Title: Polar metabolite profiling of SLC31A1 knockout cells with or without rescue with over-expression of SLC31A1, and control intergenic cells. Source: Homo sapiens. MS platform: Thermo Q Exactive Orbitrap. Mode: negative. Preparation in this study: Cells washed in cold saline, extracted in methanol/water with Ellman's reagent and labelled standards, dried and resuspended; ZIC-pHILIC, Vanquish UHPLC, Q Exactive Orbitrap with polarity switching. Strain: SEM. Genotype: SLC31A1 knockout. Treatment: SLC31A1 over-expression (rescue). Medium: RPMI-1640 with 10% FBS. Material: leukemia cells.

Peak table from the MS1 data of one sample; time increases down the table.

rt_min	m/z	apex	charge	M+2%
7.74	274.038	1.7e6	-	-
7.74	275.958	1.3e6	-	-
7.74	214.017	8.8e5	-	-
7.74	233.047	7.5e5	-	-
7.74	303.985	4.1e5	-	-
7.74	104.991	4.0e5	-	-
7.74	366.971	4.0e5	-	-
7.74	146.976	3.8e5	-	-
7.74	119.035	3.7e5	-	-
7.74	395.008	3.3e5	-	-
7.74	105.007	3.1e5	-	-
7.77	76.970	3.4e6	-	-
7.77	187.072	1.3e6	-	-
7.77	105.015	1.1e6	-	-
7.77	165.040	4.0e5	-	-
7.77	163.113	3.9e5	-	-
7.77	130.019	3.4e5	-	-
7.77	296.013	3.3e5	-	-
7.77	291.053	3.2e5	-	-
7.80	208.993	3.9e6	-	-
7.80	286.971	1.6e6	-	-
7.80	304.981	1.4e6	-	-
7.81	318.064	3.3e5	-	-
7.82	307.048	1.0e6	1	-
7.82	187.942	8.5e5	-	-
7.82	306.064	6.9e5	1	-
7.82	320.043	5.8e5	-	-
7.82	204.945	5.0e5	-	-
7.82	285.974	4.1e5	-	-
7.87	133.014	3.1e6	-	-
7.87	304.048	1.3e6	-	-
7.87	100.986	7.8e5	-	-
7.87	233.030	7.2e5	-	-
7.87	117.929	4.1e5	-	-
7.87	303.052	3.5e5	-	-
7.90	293.069	1.7e6	1	-
7.90	96.978	1.4e6	-	-
7.90	394.931	7.9e5	-	-
7.90	251.041	6.2e5	-	-
7.90	148.994	6.0e5	-	-
